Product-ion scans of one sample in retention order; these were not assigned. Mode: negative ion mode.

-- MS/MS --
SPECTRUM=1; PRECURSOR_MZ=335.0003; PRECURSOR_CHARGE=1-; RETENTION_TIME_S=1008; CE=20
|peak_mz|Intensity|
|:---|:---|
|100.0120|221|
|150.0788|335|
|155.1223|63|
|171.1662|101|
|186.9952|656|
|191.0137|999|
|191.9095|59|
|204.9912|156|
|208.9811|390|
|216.7926|60|
|217.1716|63|
|219.0131|63|
|230.9991|112|
|251.0072|155|
|256.9792|549|
|274.9801|153|
|276.3194|193|
|294.9732|185|

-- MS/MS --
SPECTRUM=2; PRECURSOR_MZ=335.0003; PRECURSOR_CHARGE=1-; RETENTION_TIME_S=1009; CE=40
|peak_mz|Intensity|
|:---|:---|
|114.9948|90|
|116.9944|999|
|121.0685|78|
|141.0107|505|
|142.9935|72|
|175.9156|68|
|213.2038|84|
|215.1270|84|
|232.8190|92|
|267.9918|687|
|272.1864|461|
|290.0557|103|
|293.1072|60|
|304.1010|115|
|306.3544|60|
|321.8064|84|
|321.8376|60|
|324.1996|66|

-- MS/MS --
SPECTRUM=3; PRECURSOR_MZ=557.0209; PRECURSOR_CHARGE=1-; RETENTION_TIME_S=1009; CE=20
|peak_mz|Intensity|
|:---|:---|
|123.0758|561|
|130.9924|908|
|204.9852|654|
|244.9832|496|
|247.0023|878|
|255.1998|660|
|270.9997|636|
|293.9867|465|
|323.0438|999|
|334.9909|444|
|349.0282|448|
|357.0161|493|
|379.9832|585|
|426.9851|726|
|430.9930|652|
|457.0248|460|
|458.0424|467|
|496.9980|518|

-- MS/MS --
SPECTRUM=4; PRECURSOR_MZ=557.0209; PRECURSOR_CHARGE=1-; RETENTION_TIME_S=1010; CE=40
|peak_mz|Intensity|
|:---|:---|
|108.9887|999|
|125.0049|493|
|142.9935|664|
|185.0050|523|
|212.0157|302|
|241.1212|371|
|244.9825|381|
|250.9923|499|
|263.0285|451|
|264.0048|382|
|283.0820|458|
|285.0121|305|
|296.9889|349|
|309.0336|282|
|328.9982|598|
|348.9886|339|
|356.9940|370|
|381.0052|393|

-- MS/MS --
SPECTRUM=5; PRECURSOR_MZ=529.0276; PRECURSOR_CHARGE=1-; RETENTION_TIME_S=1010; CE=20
|peak_mz|Intensity|
|:---|:---|
|111.0437|936|
|112.9839|883|
|146.9839|475|
|186.1943|692|
|214.9921|795|
|225.2878|976|
|274.9384|770|
|296.9797|999|
|364.9774|673|
|366.9702|672|
|386.0084|485|
|387.2437|791|
|402.9761|952|
|405.0172|905|
|425.0406|493|
|465.2387|718|
|468.9796|549|
|529.0225|593|

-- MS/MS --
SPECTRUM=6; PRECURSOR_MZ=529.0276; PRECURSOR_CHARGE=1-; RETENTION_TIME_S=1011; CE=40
|peak_mz|Intensity|
|:---|:---|
|166.9888|642|
|195.0076|394|
|246.0261|615|
|273.9792|464|
|276.0323|535|
|276.9862|866|
|278.9998|856|
|283.0518|467|
|285.0183|650|
|304.9725|679|
|310.9929|937|
|332.9874|881|
|334.9874|703|
|336.0200|870|
|342.9963|370|
|366.9910|602|
|379.0228|891|
|510.4111|999|

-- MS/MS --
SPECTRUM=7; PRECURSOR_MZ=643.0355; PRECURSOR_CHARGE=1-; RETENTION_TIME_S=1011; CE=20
|peak_mz|Intensity|
|:---|:---|
|114.9988|962|
|195.0231|693|
|199.1370|878|
|285.1778|746|
|300.0704|964|
|303.0048|885|
|334.9914|710|
|412.9721|735|
|418.9930|999|
|438.9938|846|
|459.0170|860|
|466.3849|961|
|474.9964|806|
|499.9825|783|
|577.0488|754|
|593.1333|993|
|623.0311|700|
|643.0363|945|

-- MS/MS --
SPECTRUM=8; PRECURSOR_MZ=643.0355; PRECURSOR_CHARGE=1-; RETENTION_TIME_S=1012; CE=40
|peak_mz|Intensity|
|:---|:---|
|112.9858|599|
|144.9885|659|
|182.9820|700|
|185.1178|701|
|199.0542|845|
|234.9839|660|
|258.0240|838|
|277.9871|658|
|295.9820|665|
|297.0140|999|
|324.9875|671|
|356.9934|679|
|364.9821|966|
|370.9927|642|
|402.9950|836|
|430.0114|805|
|458.9942|870|
|463.4485|722|

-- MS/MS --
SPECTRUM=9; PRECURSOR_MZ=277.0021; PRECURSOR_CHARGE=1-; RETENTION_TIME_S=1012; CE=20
|peak_mz|Intensity|
|:---|:---|
|122.9932|529|
|124.9411|56|
|130.9932|607|
|140.9956|653|
|146.8903|64|
|150.9986|999|
|170.9890|58|
|177.9226|55|
|178.9917|406|
|188.9924|242|
|210.0932|55|
|216.9897|584|
|221.9419|51|
|228.9893|108|
|235.1542|64|
|268.9315|51|
|270.1473|110|
|270.9651|64|

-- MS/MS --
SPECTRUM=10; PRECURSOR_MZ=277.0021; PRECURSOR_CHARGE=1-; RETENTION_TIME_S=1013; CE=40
|peak_mz|Intensity|
|:---|:---|
|111.1396|500|
|127.0274|617|
|133.0333|890|
|140.8192|999|
|150.0846|950|
|179.8834|849|
|181.9660|833|
|183.1262|394|
|184.9752|611|
|192.2227|394|
|194.1944|833|
|212.2355|684|
|213.2361|500|
|228.2645|562|
|229.8372|446|
|261.2165|446|
|264.9496|727|
|267.7014|500|

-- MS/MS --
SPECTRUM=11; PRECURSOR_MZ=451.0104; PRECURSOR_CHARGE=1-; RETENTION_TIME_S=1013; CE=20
|peak_mz|Intensity|
|:---|:---|
|181.0106|747|
|194.9846|595|
|202.9892|504|
|248.9948|539|
|251.1238|554|
|284.0276|542|
|287.0108|728|
|296.9977|837|
|304.9575|803|
|306.9780|999|
|307.0179|659|
|314.9828|588|
|322.9767|594|
|336.9868|550|
|347.2969|742|
|370.9654|796|
|390.9846|502|
|430.9554|538|

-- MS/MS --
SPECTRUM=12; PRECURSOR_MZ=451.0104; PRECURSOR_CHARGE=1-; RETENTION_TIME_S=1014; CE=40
|peak_mz|Intensity|
|:---|:---|
|194.9862|564|
|207.0046|752|
|211.0096|539|
|217.0036|789|
|219.0047|654|
|226.9901|394|
|228.9874|632|
|234.9945|392|
|241.9974|489|
|255.0344|556|
|276.0040|446|
|276.9912|517|
|278.9903|801|
|304.9999|470|
|306.9941|999|
|314.9823|749|
|330.9772|669|
|366.9719|610|

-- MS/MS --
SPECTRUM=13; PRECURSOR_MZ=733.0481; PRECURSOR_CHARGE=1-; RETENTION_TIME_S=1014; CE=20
|peak_mz|Intensity|
|:---|:---|
|113.0590|999|
|145.0064|725|
|223.0398|713|
|231.0094|857|
|239.0092|865|
|258.9987|659|
|259.9883|570|
|359.0098|705|
|380.9958|708|
|432.9866|579|
|459.0629|628|
|500.9818|600|
|514.0604|729|
|528.9855|783|
|575.0527|662|
|649.0969|605|
|713.0151|638|
|715.6638|527|

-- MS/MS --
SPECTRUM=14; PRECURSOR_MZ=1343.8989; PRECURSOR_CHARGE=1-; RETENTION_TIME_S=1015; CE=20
|peak_mz|Intensity|
|:---|:---|
|202.9884|67|
|272.1931|191|
|274.9934|99|
|377.8835|126|
|561.5690|95|
|585.2521|97|
|643.4344|105|
|803.0045|61|
|895.0645|69|
|953.0895|63|
|966.6863|65|
|967.8065|77|
|1010.1065|158|
|1126.8442|63|
|1162.9945|62|
|1280.9133|169|
|1325.1074|64|
|1343.9031|999|

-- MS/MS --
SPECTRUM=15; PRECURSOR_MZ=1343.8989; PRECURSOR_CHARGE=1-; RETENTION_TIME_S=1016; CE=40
|peak_mz|Intensity|
|:---|:---|
|215.0918|164|
|253.2113|409|
|256.9918|133|
|343.0206|208|
|358.1886|150|
|372.9987|150|
|375.2294|124|
|389.2065|307|
|404.9931|188|
|615.4069|213|
|643.4351|265|
|805.4484|126|
|829.0154|155|
|858.1154|203|
|976.0665|132|
|981.0354|133|
|1284.0699|233|
|1343.8933|999|

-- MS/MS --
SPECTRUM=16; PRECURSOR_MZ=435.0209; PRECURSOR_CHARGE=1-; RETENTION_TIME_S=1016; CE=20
|peak_mz|Intensity|
|:---|:---|
|127.0355|863|
|129.0893|684|
|135.0760|638|
|148.9829|861|
|178.9957|600|
|190.9763|837|
|211.2680|336|
|218.9859|999|
|244.9752|566|
|248.9997|777|
|268.9781|606|
|269.0001|680|
|290.9875|433|
|301.1657|879|
|345.0565|643|
|394.9758|504|
|414.9969|392|
|415.0905|371|

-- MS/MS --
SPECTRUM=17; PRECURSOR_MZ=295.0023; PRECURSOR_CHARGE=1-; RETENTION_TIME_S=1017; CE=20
|peak_mz|Intensity|
|:---|:---|
|133.9371|39|
|170.0009|93|
|185.0383|38|
|198.9978|435|
|203.8164|39|
|207.0005|106|
|208.9508|55|
|213.0059|42|
|220.0711|201|
|226.0840|36|
|226.9899|757|
|230.2168|97|
|251.1244|215|
|254.9722|176|
|255.0065|999|
|255.0609|64|
|281.0787|42|
|290.9030|42|

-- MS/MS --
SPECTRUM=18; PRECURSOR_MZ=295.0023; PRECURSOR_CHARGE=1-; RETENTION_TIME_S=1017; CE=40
|peak_mz|Intensity|
|:---|:---|
|118.9927|550|
|128.9981|999|
|131.0479|154|
|148.0217|136|
|169.2023|159|
|176.0770|544|
|215.9029|136|
|222.0714|136|
|224.0238|137|
|228.1692|142|
|238.9870|159|
|244.7399|215|
|250.0661|193|
|256.3118|125|
|273.2763|149|
|274.7900|160|
|275.1359|262|
|283.3037|194|

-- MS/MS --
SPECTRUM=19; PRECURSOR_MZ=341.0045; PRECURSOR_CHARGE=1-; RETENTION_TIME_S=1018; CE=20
|peak_mz|Intensity|
|:---|:---|
|107.0183|66|
|150.0233|67|
|158.0283|60|
|206.9847|413|
|216.9869|999|
|223.2035|468|
|232.9866|117|
|251.9778|228|
|259.0011|60|
|270.9765|75|
|272.9103|77|
|272.9781|252|
|288.3057|62|
|295.2601|124|
|300.9837|164|
|305.2059|92|
|314.8097|58|
|323.2550|163|

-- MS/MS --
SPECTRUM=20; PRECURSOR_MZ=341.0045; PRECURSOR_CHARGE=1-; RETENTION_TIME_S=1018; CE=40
|peak_mz|Intensity|
|:---|:---|
|107.1444|57|
|134.1564|51|
|142.9769|57|
|158.8918|56|
|186.9332|57|
|186.9953|999|
|225.0605|40|
|231.2308|64|
|249.2147|51|
|251.7293|85|
|256.9467|63|
|271.8470|75|
|302.7626|47|
|308.1786|57|
|309.7962|46|
|313.3494|51|
|324.9700|158|
|336.8900|70|

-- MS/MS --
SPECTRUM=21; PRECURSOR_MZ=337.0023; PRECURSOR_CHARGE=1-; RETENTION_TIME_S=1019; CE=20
|peak_mz|Intensity|
|:---|:---|
|116.9946|639|
|117.9888|83|
|133.1416|83|
|148.8477|88|
|157.1511|130|
|170.9860|151|
|171.0298|112|
|190.9922|939|
|204.9891|777|
|209.7960|83|
|211.9859|399|
|226.2879|99|
|248.9955|213|
|257.0002|529|
|259.1299|999|
|278.8739|88|
|317.2386|100|
|331.3752|121|

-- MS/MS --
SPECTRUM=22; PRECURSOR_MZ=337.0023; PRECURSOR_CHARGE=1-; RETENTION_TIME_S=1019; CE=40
|peak_mz|Intensity|
|:---|:---|
|104.9928|504|
|116.9967|589|
|118.0917|51|
|136.9967|496|
|144.9983|272|
|145.1258|66|
|154.1841|74|
|154.9942|579|
|158.9885|999|
|167.8844|113|
|229.0091|204|
|234.1423|63|
|254.2841|134|
|262.1951|74|
|268.7491|59|
|284.2761|59|
|301.8679|78|
|318.3605|70|

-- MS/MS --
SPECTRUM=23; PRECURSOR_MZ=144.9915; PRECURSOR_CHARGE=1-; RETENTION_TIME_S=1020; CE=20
|peak_mz|Intensity|
|:---|:---|
|100.4542|123|
|102.7390|200|
|105.3311|109|
|105.8313|80|
|108.3823|92|
|109.0965|77|
|113.6088|109|
|117.7360|999|
|120.3351|200|
|124.8115|108|
|125.6130|145|
|138.5936|117|
|140.1268|77|

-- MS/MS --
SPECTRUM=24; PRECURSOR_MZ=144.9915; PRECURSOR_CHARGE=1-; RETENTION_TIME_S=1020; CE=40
|peak_mz|Intensity|
|:---|:---|
|120.0830|636|
|126.1512|722|
|131.0557|999|
|136.9392|542|

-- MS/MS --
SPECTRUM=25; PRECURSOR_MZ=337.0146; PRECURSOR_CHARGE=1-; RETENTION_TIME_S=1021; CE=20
|peak_mz|Intensity|
|:---|:---|
|120.8849|402|
|136.9951|999|
|137.0243|192|
|149.0980|324|
|178.9785|871|
|179.0143|840|
|187.0188|425|
|204.9846|446|
|207.0051|511|
|220.1380|144|
|228.9865|839|
|253.0053|522|
|256.9840|830|
|267.9403|144|
|268.0541|153|
|277.0031|487|
|291.9904|583|
|293.0018|931|

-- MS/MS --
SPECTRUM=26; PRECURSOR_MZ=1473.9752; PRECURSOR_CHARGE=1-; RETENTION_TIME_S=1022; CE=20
|peak_mz|Intensity|
|:---|:---|
|308.6957|69|
|379.0179|45|
|433.1610|101|
|602.6314|101|
|615.3196|49|
|647.0414|71|
|1064.0364|72|
|1101.5396|46|
|1181.1713|75|
|1306.0315|47|
|1308.0018|51|
|1372.0376|48|
|1374.2832|43|
|1414.0953|63|
|1414.1906|68|
|1420.0112|113|
|1464.1447|61|
|1473.9789|999|

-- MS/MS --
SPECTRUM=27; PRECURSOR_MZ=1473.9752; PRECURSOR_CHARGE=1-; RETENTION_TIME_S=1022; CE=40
|peak_mz|Intensity|
|:---|:---|
|308.0602|129|
|320.9885|166|
|436.9969|87|
|459.2267|105|
|628.9969|107|
|673.0552|122|
|717.0076|95|
|779.6671|131|
|811.0915|172|
|1121.9978|109|
|1254.0259|115|
|1327.0945|107|
|1331.8141|84|
|1376.0314|92|
|1376.8077|98|
|1386.2859|84|
|1430.1733|113|
|1473.9706|999|

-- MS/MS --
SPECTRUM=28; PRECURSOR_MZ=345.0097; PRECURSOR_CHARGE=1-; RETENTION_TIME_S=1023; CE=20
|peak_mz|Intensity|
|:---|:---|
|124.9983|414|
|126.8433|43|
|129.9754|43|
|143.1890|54|
|160.1859|47|
|160.9966|55|
|171.0266|196|
|208.2378|51|
|221.0219|999|
|229.8530|43|
|236.0934|47|
|256.9944|423|
|263.2413|127|
|264.9909|609|
|266.2647|47|
|304.9806|460|
|315.0196|44|
|315.9643|47|

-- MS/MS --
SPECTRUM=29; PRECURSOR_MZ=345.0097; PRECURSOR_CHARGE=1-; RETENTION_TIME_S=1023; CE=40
|peak_mz|Intensity|
|:---|:---|
|103.0811|130|
|135.0028|571|
|142.1093|63|
|148.0090|66|
|152.9913|999|
|178.9906|352|
|180.9861|424|
|188.9929|566|
|190.9953|290|
|214.7957|203|
|214.9899|389|
|216.9721|520|
|216.9982|75|
|227.7861|67|
|230.0142|163|
|239.0025|801|
|256.9803|241|
|272.8603|67|

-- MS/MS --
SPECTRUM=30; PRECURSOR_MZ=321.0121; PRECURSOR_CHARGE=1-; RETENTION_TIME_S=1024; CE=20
|peak_mz|Intensity|
|:---|:---|
|121.9116|130|
|132.9774|332|
|144.9909|703|
|166.9911|529|
|168.9903|262|
|176.9963|95|
|177.9318|171|
|208.9812|355|
|232.9701|700|
|234.9769|394|
|235.0012|481|
|236.9911|999|
|240.9914|695|
|253.7708|360|
|262.9816|261|
|280.9919|882|
|281.0670|108|
|306.1780|152|

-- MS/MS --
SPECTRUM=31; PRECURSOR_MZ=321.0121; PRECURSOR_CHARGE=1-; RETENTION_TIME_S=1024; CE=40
|peak_mz|Intensity|
|:---|:---|
|112.0845|999|
|114.9958|411|
|115.0997|166|
|128.9946|672|
|137.0045|530|
|137.0287|62|
|147.9934|505|
|187.7850|73|
|196.1226|58|
|202.9880|232|
|207.9903|74|
|215.9796|984|
|250.0057|127|
|262.2698|622|
|262.9499|58|
|285.8963|73|
|290.9386|108|
|291.6812|99|

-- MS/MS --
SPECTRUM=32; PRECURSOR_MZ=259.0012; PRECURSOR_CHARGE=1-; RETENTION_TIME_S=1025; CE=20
|peak_mz|Intensity|
|:---|:---|
|117.8802|78|
|127.0341|40|
|127.1425|58|
|137.0735|45|
|152.1960|78|
|159.0069|646|
|160.8817|57|
|164.0771|37|
|164.1352|94|
|177.2152|57|
|185.9884|53|
|190.9908|228|
|192.9879|999|
|199.0223|791|
|204.2485|57|
|211.2134|57|
|220.7419|41|
|255.0720|95|

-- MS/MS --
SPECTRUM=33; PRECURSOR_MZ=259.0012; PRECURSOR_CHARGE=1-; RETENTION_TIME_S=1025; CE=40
|peak_mz|Intensity|
|:---|:---|
|102.9611|206|
|107.0263|999|
|123.9894|137|
|125.1069|274|
|129.1167|138|
|140.0446|171|
|144.9584|137|
|163.0278|206|
|167.1494|370|
|173.0865|172|
|174.1768|313|
|174.8152|737|
|193.9280|138|
|222.1233|378|
|225.9637|350|
|228.8315|241|
|239.2450|189|
|244.1637|387|

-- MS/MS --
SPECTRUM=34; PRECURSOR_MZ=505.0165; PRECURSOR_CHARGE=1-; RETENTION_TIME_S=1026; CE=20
|peak_mz|Intensity|
|:---|:---|
|144.9885|317|
|211.1352|373|
|214.9951|315|
|218.9998|346|
|242.9806|193|
|282.9880|418|
|320.9785|159|
|335.9872|200|
|339.0204|187|
|340.9819|999|
|350.0171|231|
|354.9774|295|
|360.0271|261|
|360.9900|350|
|361.0230|373|
|381.0062|166|
|444.9955|182|
|486.0030|216|

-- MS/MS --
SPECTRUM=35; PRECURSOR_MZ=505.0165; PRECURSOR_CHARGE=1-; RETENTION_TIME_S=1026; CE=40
|peak_mz|Intensity|
|:---|:---|
|112.9859|561|
|135.0796|403|
|210.9972|999|
|237.0306|664|
|246.9964|469|
|253.0005|349|
|261.0008|702|
|296.9919|616|
|322.0887|823|
|328.9901|669|
|340.9829|406|
|353.0110|648|
|356.9789|547|
|357.0066|456|
|375.0103|578|
|380.9677|435|
|384.9847|645|
|466.0046|472|

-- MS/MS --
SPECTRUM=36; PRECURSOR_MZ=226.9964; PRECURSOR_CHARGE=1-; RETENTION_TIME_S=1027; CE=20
|peak_mz|Intensity|
|:---|:---|
|116.9947|982|
|121.1341|67|
|128.9757|999|
|129.0693|77|
|154.1970|147|
|160.9129|73|
|163.0746|574|
|163.1366|56|
|170.9388|135|
|175.8372|64|
|193.9086|59|
|204.9759|79|
|206.7904|57|
|212.2352|80|
|219.7667|58|
|221.0623|83|
|223.0878|94|
|223.2332|58|

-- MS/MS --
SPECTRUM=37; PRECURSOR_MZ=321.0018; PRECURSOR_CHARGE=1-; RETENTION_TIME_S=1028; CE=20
|peak_mz|Intensity|
|:---|:---|
|101.0206|733|
|109.0856|85|
|116.9855|582|
|133.1215|86|
|168.8904|104|
|197.0127|511|
|204.9975|694|
|216.9884|418|
|222.8389|89|
|224.1901|133|
|232.9987|392|
|237.0086|999|
|244.7943|95|
|251.8844|84|
|252.9883|325|
|260.9731|709|
|264.1805|101|
|280.9973|588|

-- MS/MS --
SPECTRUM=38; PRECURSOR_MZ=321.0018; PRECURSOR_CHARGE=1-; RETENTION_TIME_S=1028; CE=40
|peak_mz|Intensity|
|:---|:---|
|116.9944|999|
|120.9919|383|
|121.0079|553|
|121.0575|36|
|127.0745|27|
|128.9966|265|
|140.9966|145|
|154.0028|90|
|161.0020|274|
|201.7914|37|
|223.9251|32|
|235.1650|166|
|253.0051|29|
|266.8091|39|
|292.7799|28|
|298.8802|230|
|298.9153|35|
|308.2621|43|

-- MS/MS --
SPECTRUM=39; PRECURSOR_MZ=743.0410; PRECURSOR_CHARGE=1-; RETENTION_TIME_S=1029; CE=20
|peak_mz|Intensity|
|:---|:---|
|193.0241|789|
|198.9843|999|
|237.0568|859|
|284.9867|721|
|395.0512|642|
|411.0040|794|
|435.2023|627|
|457.2394|701|
|474.9757|899|
|497.1724|761|
|536.9987|595|
|539.0282|603|
|539.7721|758|
|546.9819|590|
|564.9857|804|
|568.9956|597|
|611.9807|605|
|662.9980|815|

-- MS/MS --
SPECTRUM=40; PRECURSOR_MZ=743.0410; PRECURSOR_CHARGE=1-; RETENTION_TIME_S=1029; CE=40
|peak_mz|Intensity|
|:---|:---|
|114.0323|408|
|136.0016|387|
|181.0074|737|
|190.9969|539|
|193.0511|378|
|226.9930|388|
|274.9923|544|
|281.2487|999|
|332.9930|506|
|342.9811|658|
|393.2637|586|
|405.0193|322|
|415.0067|314|
|426.9769|418|
|453.1974|416|
|479.0021|344|
|498.9831|523|
|539.9767|400|

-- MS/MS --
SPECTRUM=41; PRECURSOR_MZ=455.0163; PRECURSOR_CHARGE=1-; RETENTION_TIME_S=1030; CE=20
|peak_mz|Intensity|
|:---|:---|
|184.9892|621|
|193.0117|282|
|250.9991|665|
|260.9926|399|
|286.9926|718|
|290.9884|999|
|297.0504|467|
|303.0059|464|
|309.3817|298|
|310.9919|695|
|311.0688|380|
|330.9967|415|
|334.9750|428|
|335.0018|570|
|374.9875|468|
|375.3565|271|
|393.0221|394|
|435.0244|269|

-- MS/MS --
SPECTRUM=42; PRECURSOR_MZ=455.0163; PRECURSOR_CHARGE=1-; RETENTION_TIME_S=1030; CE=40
|peak_mz|Intensity|
|:---|:---|
|140.9926|128|
|162.9968|542|
|203.9108|82|
|204.0002|166|
|215.0096|145|
|216.9913|761|
|238.9884|200|
|240.9795|458|
|260.9996|528|
|266.9907|336|
|280.9838|204|
|281.2513|268|
|290.9828|999|
|306.9814|208|
|310.9792|143|
|334.4137|77|
|341.3946|430|
|365.3014|130|

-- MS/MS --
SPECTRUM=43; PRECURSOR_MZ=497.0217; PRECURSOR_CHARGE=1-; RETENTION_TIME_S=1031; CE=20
|peak_mz|Intensity|
|:---|:---|
|120.9907|713|
|161.0672|998|
|261.0110|482|
|264.9990|497|
|267.2336|571|
|275.2018|693|
|292.9893|977|
|302.9887|989|
|337.0125|913|
|340.9715|803|
|372.9859|999|
|373.0127|764|
|387.0329|647|
|392.9567|806|
|396.9850|744|
|416.9964|727|
|437.0316|564|
|437.2517|507|

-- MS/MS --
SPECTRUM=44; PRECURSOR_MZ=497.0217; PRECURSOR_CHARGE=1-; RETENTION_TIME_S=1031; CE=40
|peak_mz|Intensity|
|:---|:---|
|125.0960|999|
|151.0754|827|
|214.9856|572|
|241.9908|579|
|252.9772|804|
|266.9999|777|
|280.9801|807|
|294.9750|825|
|299.9865|698|
|302.9769|709|
|315.9906|594|
|319.0568|565|
|324.9915|557|
|328.0363|702|
|328.9837|586|
|330.9645|548|
|331.9908|615|
|332.9926|776|

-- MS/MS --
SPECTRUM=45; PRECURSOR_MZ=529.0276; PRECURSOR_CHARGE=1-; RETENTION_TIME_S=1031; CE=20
|peak_mz|Intensity|
|:---|:---|
|121.0281|962|
|176.9372|552|
|261.0160|541|
|269.0355|712|
|276.9912|516|
|294.9979|925|
|304.9814|618|
|342.9859|871|
|344.9937|568|
|345.9955|728|
|346.9792|492|
|386.0254|999|
|403.0078|511|
|405.0147|934|
|408.9631|520|
|440.9759|582|
|465.1113|645|
|469.0168|521|

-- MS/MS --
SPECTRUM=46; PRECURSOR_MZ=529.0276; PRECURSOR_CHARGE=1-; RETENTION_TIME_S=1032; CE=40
|peak_mz|Intensity|
|:---|:---|
|130.9916|999|
|152.9658|714|
|154.9800|526|
|168.9842|712|
|242.9827|672|
|246.9974|723|
|259.0026|509|
|262.9908|609|
|269.0000|486|
|278.9847|754|
|294.2881|466|
|305.0237|651|
|314.9893|410|
|324.9892|565|
|330.9970|658|
|364.9849|631|
|370.0018|487|
|421.0129|570|

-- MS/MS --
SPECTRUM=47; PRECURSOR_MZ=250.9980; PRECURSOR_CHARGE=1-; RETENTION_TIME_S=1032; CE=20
|peak_mz|Intensity|
|:---|:---|
|116.9967|999|
|120.9881|375|
|122.8654|30|
|128.9113|35|
|132.9892|135|
|136.1754|37|
|156.1042|253|
|163.8723|37|
|172.9819|266|
|177.9133|40|
|186.0453|30|
|230.9839|341|
|231.9830|368|
|232.0199|35|
|236.2003|45|
|238.1010|62|
|241.8333|38|
|246.1942|40|

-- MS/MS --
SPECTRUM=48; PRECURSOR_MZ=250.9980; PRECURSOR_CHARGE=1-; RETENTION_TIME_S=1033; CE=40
|peak_mz|Intensity|
|:---|:---|
|108.9913|169|
|116.9954|999|
|117.0550|45|
|127.8878|41|
|140.9791|490|
|141.1155|39|
|142.0057|32|
|159.0571|36|
|162.9701|61|
|173.9383|45|
|177.1004|141|
|184.1061|35|
|201.1499|48|
|212.9326|262|
|216.2759|32|
|216.8900|43|
|218.7885|35|
|219.1744|35|

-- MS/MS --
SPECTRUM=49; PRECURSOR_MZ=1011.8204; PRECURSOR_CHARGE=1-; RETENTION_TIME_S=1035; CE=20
|peak_mz|Intensity|
|:---|:---|
|112.9813|87|
|152.9953|87|
|199.1350|51|
|281.2450|238|
|282.2533|158|
|307.1465|53|
|331.0349|65|
|400.9747|77|
|407.2734|65|
|464.9890|87|
|480.0138|50|
|518.9846|58|
|528.0226|71|
|660.0386|54|
|725.4462|52|
|824.0490|66|
|903.0804|65|
|1011.8199|999|

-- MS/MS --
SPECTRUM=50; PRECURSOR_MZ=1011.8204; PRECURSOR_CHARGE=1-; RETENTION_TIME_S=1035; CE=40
|peak_mz|Intensity|
|:---|:---|
|169.0065|266|
|255.2267|234|
|281.2477|999|
|282.2505|254|
|283.2625|533|
|309.2831|380|
|326.1233|190|
|388.9996|247|
|467.2339|201|
|482.9894|169|
|550.5233|179|
|564.0024|175|
|590.0662|175|
|640.0102|244|
|788.0590|185|
|911.8779|213|
|971.0897|184|
|1011.8141|970|

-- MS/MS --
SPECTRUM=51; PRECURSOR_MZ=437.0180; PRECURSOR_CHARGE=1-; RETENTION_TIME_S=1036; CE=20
|peak_mz|Intensity|
|:---|:---|
|137.0601|529|
|178.1042|780|
|188.0003|499|
|240.9849|420|
|250.9873|802|
|266.9978|845|
|268.9847|939|
|272.9956|999|
|279.9992|498|
|293.0039|739|
|301.0135|596|
|307.1565|479|
|316.9806|529|
|329.0000|493|
|377.0172|596|
|393.3045|634|
|393.3376|350|
|417.0198|762|

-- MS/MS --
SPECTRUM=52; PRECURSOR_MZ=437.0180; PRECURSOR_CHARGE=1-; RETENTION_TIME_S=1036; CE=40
|peak_mz|Intensity|
|:---|:---|
|119.0125|892|
|140.9894|403|
|148.8986|279|
|155.1136|263|
|161.0367|999|
|198.2422|552|
|206.9868|487|
|216.9895|629|
|222.9855|896|
|228.9941|187|
|229.9894|303|
|248.9913|523|
|251.0132|539|
|264.9844|413|
|266.9860|517|
|274.0010|157|
|280.9973|229|
|291.0047|659|

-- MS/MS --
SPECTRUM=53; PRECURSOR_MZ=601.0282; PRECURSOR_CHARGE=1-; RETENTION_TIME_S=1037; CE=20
|peak_mz|Intensity|
|:---|:---|
|139.0079|495|
|157.0051|431|
|195.0103|439|
|227.0100|595|
|235.1716|417|
|331.0204|476|
|340.9863|552|
|342.9968|489|
|354.9834|616|
|396.9875|591|
|415.0827|392|
|416.9818|539|
|418.9799|572|
|437.0019|803|
|457.0043|999|
|497.0022|413|
|561.0657|541|
|580.9800|405|

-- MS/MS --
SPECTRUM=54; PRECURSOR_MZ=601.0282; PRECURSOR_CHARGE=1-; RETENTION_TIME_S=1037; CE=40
|peak_mz|Intensity|
|:---|:---|
|166.9773|380|
|209.0161|449|
|215.1225|338|
|287.0031|313|
|302.9761|358|
|318.0040|270|
|321.0156|324|
|329.9896|306|
|333.0002|297|
|348.9922|439|
|352.9835|423|
|373.0024|455|
|376.9812|999|
|377.0043|383|
|377.9771|400|
|416.9961|398|
|490.9877|265|
|495.9734|328|

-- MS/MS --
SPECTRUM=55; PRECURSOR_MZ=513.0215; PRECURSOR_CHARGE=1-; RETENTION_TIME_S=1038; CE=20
|peak_mz|Intensity|
|:---|:---|
|137.0624|572|
|155.0714|692|
|186.9960|461|
|213.1432|318|
|264.9841|470|
|289.0506|260|
|293.9881|260|
|306.9519|596|
|315.9893|282|
|340.9845|331|
|352.9847|376|
|369.0143|667|
|385.2843|550|
|399.2696|375|
|412.9648|390|
|424.9854|301|
|432.9857|999|
|452.3831|598|

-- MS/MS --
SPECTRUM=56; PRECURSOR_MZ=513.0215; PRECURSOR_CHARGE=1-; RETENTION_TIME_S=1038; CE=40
|peak_mz|Intensity|
|:---|:---|
|114.9995|946|
|139.1092|505|
|148.9844|480|
|240.9915|604|
|248.9960|478|
|250.9868|673|
|265.0023|429|
|284.9928|448|
|297.9973|402|
|300.9633|441|
|302.9872|518|
|306.9827|999|
|325.0121|639|
|329.0010|468|
|356.0060|518|
|364.9850|448|
|366.9787|586|
|435.0120|461|

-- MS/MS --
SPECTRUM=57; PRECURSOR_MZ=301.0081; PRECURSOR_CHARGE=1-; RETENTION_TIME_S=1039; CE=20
|peak_mz|Intensity|
|:---|:---|
|105.9708|63|
|108.9549|70|
|119.8893|133|
|151.0127|464|
|153.0897|999|
|175.0177|295|
|186.2209|90|
|192.0733|115|
|197.1195|229|
|200.1157|141|
|232.9896|423|
|241.0049|969|
|241.0661|67|
|246.7562|160|
|253.9956|125|
|265.7425|63|
|285.6906|83|
|298.8131|63|

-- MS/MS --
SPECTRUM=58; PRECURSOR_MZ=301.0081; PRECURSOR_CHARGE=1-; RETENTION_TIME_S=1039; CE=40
|peak_mz|Intensity|
|:---|:---|
|108.9886|715|
|109.0159|33|
|116.9949|508|
|128.0758|66|
|144.9165|41|
|148.9979|999|
|149.0390|50|
|154.9232|72|
|168.2179|45|
|198.0799|53|
|221.8047|130|
|227.7495|47|
|227.8019|108|
|227.8911|57|
|231.7968|34|
|257.8615|58|
|258.8277|34|
|275.1013|74|

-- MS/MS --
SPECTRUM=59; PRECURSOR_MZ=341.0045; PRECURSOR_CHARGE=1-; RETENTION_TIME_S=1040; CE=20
|peak_mz|Intensity|
|:---|:---|
|124.0490|80|
|176.9795|64|
|178.9352|54|
|189.1071|123|
|199.0941|255|
|214.0219|89|
|227.2513|57|
|232.9859|479|
|260.9873|481|
|273.2709|318|
|279.2341|441|
|281.0053|999|
|281.0577|60|
|301.0043|208|
|312.7220|55|
|317.3687|59|
|323.2191|412|
|325.7735|127|

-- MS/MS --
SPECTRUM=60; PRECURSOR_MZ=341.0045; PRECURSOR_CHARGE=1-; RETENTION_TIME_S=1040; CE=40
|peak_mz|Intensity|
|:---|:---|
|155.8723|36|
|156.9245|66|
|162.1526|86|
|166.0017|385|
|169.9111|34|
|178.0385|52|
|183.0058|537|
|184.1486|42|
|199.0037|529|
|212.9938|574|
|228.9876|999|
|229.0472|56|
|266.8545|46|
|270.8998|70|
|272.7823|45|
|292.0962|49|
|296.7613|32|
|331.1601|80|

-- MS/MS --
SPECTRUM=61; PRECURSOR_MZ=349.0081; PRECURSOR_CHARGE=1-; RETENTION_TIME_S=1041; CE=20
|peak_mz|Intensity|
|:---|:---|
|121.0417|165|
|140.9984|999|
|166.9856|631|
|186.9977|973|
|202.9887|684|
|240.9800|178|
|245.0089|584|
|259.9593|144|
|260.9753|604|
|262.0883|678|
|268.9780|472|
|278.9812|701|
|285.9139|112|
|288.9852|363|
|305.1573|491|
|305.8192|165|
|308.9701|785|
|328.9810|854|

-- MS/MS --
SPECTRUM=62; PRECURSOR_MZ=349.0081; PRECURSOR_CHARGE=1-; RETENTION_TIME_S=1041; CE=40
|peak_mz|Intensity|
|:---|:---|
|132.9855|713|
|150.0803|92|
|176.9965|999|
|191.0769|79|
|194.1459|81|
|201.8309|108|
|216.1379|76|
|218.9846|586|
|232.8779|87|
|242.9868|379|
|257.8671|82|
|268.9834|518|
|272.1166|97|
|285.9081|205|
|307.2679|76|
|314.6617|72|
|329.3902|117|
|342.9295|119|

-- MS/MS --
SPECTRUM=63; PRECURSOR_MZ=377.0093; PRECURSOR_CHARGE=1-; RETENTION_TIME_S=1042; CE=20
|peak_mz|Intensity|
|:---|:---|
|101.0244|560|
|128.9950|999|
|140.9943|269|
|152.9953|766|
|168.9898|928|
|178.9911|594|
|193.9980|583|
|194.0249|108|
|227.7648|216|
|247.0358|342|
|292.9818|468|
|316.9772|971|
|317.3377|131|
|318.1310|106|
|336.0497|93|
|337.0061|511|
|357.3123|132|
|361.0417|223|

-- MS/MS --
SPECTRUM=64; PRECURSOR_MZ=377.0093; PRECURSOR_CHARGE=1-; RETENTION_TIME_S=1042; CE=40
|peak_mz|Intensity|
|:---|:---|
|129.0851|91|
|143.0069|674|
|148.9410|83|
|152.9950|748|
|163.9658|70|
|195.0043|590|
|199.0058|318|
|199.0229|61|
|217.9205|399|
|221.0026|483|
|232.9911|520|
|240.9915|549|
|259.8024|70|
|300.9906|460|
|317.9148|171|
|362.2256|999|
|362.2649|153|
|373.8637|140|

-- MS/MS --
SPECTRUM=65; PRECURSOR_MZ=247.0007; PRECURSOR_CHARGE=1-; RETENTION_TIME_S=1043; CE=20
|peak_mz|Intensity|
|:---|:---|
|100.0225|59|
|114.0250|476|
|128.9666|39|
|128.9939|912|
|144.9829|999|
|151.0487|53|
|158.8204|105|
|178.9932|995|
|179.0132|792|
|186.7811|40|
|190.7688|677|
|190.8151|39|
|211.2235|53|
|212.2100|39|
|218.9634|118|
|221.1656|146|
|235.9439|118|
|244.8541|46|

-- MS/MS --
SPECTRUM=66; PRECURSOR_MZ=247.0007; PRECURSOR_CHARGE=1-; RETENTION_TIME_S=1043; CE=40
|peak_mz|Intensity|
|:---|:---|
|104.9930|769|
|111.8862|46|
|112.8504|36|
|128.9935|999|
|137.8235|39|
|139.1204|33|
|140.9950|707|
|154.9751|46|
|167.8799|36|
|174.0071|26|
|183.8609|36|
|200.8788|26|
|210.8700|64|
|231.2572|29|
|234.0253|26|
|237.0185|30|
|240.7370|46|
|245.1177|27|

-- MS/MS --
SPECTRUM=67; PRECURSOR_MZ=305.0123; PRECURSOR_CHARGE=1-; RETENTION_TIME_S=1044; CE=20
|peak_mz|Intensity|
|:---|:---|
|108.9881|527|
|122.1112|55|
|140.0487|140|
|141.9767|82|
|154.9889|810|
|156.1763|179|
|161.0037|999|
|161.0462|51|
|179.2281|59|
|188.9968|83|
|189.0736|59|
|209.0018|405|
|216.9867|294|
|221.0015|654|
|244.9793|67|
|264.1636|60|
|284.9897|298|
|293.9292|101|

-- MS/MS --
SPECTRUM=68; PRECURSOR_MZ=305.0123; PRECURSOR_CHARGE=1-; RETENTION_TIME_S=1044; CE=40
|peak_mz|Intensity|
|:---|:---|
|109.0064|562|
|116.9309|61|
|116.9956|458|
|119.0225|999|
|123.1045|94|
|152.9956|643|
|167.9925|52|
|179.1397|61|
|186.1260|61|
|187.9661|52|
|192.8305|71|
|193.9864|339|
|196.8487|75|
|197.8255|52|
|212.9653|71|
|214.9898|182|
|252.0109|401|
|285.8671|52|

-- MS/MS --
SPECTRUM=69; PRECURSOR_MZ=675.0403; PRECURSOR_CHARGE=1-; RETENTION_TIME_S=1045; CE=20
|peak_mz|Intensity|
|:---|:---|
|131.0473|637|
|171.0064|743|
|200.9529|355|
|256.2283|356|
|349.0356|425|
|351.9931|534|
|387.9778|430|
|425.0175|385|
|449.0614|382|
|471.0017|999|
|490.9660|399|
|508.9989|599|
|509.1307|367|
|587.0593|377|
|607.0054|349|
|635.0121|552|
|654.9897|410|
|657.0084|563|

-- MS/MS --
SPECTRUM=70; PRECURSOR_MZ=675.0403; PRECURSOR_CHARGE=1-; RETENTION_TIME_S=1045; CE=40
|peak_mz|Intensity|
|:---|:---|
|112.9869|830|
|154.9917|825|
|190.9959|887|
|196.8014|820|
|253.9958|885|
|254.9883|731|
|290.9869|938|
|306.9662|715|
|355.0099|851|
|376.9969|724|
|386.0094|790|
|404.9745|840|
|420.0253|890|
|445.0416|999|
|470.9906|733|
|471.0351|683|
|494.9816|695|
|539.1972|683|

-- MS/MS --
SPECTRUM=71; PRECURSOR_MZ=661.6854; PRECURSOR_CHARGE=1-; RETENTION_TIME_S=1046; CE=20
|peak_mz|Intensity|
|:---|:---|
|130.9960|137|
|148.9997|159|
|213.0116|112|
|233.0625|156|
|241.0031|203|
|263.0115|122|
|275.0460|113|
|387.0584|115|
|406.9907|99|
|469.0013|161|
|478.0378|215|
|517.0004|89|
|554.0847|141|
|556.9914|114|
|580.9987|205|
|597.0404|103|
|623.4550|102|
|661.6882|999|

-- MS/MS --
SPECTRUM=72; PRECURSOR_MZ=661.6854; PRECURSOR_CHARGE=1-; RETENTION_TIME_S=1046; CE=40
|peak_mz|Intensity|
|:---|:---|
|112.9836|88|
|124.0435|141|
|129.0564|102|
|179.0336|165|
|193.0077|121|
|245.1464|171|
|293.0167|131|
|323.0055|114|
|350.9878|126|
|351.0209|183|
|354.0040|118|
|388.9829|109|
|426.9997|156|
|502.0068|97|
|594.0343|88|
|599.6151|92|
|617.5757|106|
|661.6865|999|

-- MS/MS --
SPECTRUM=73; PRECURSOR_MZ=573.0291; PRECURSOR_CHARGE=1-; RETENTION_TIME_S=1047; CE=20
|peak_mz|Intensity|
|:---|:---|
|130.9906|552|
|167.1431|697|
|185.0289|599|
|190.9954|595|
|242.9887|440|
|264.9707|440|
|267.1846|603|
|337.9922|553|
|338.9829|411|
|344.9745|400|
|348.9826|402|
|373.0449|473|
|380.9928|999|
|398.2523|414|
|409.0559|433|
|428.9982|400|
|492.9876|403|
|533.0165|412|

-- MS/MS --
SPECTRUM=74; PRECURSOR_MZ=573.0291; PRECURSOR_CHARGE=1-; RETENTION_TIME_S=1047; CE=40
|peak_mz|Intensity|
|:---|:---|
|125.0965|330|
|154.9918|343|
|209.0863|482|
|216.9892|658|
|276.9883|501|
|300.9843|332|
|304.9958|327|
|310.0023|408|
|311.0155|361|
|314.9827|522|
|323.0058|453|
|326.0070|471|
|348.9879|378|
|365.9999|357|
|368.9933|999|
|396.9681|541|
|404.9879|587|
|428.9765|330|

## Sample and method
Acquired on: Agilent 6560 Ion Mobility
Sample: run type: pooled QC; method: negative mode, DDA, reversed phase lipidomics; chromatography: Reversed phase; Thermo Hypersil GOLD aQ (100 x 2.1mm,1.9um); material: Kidney
Data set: Hypertonic stress promotes intracellular lipid accumulation via glutamine anaplerosis
Accession: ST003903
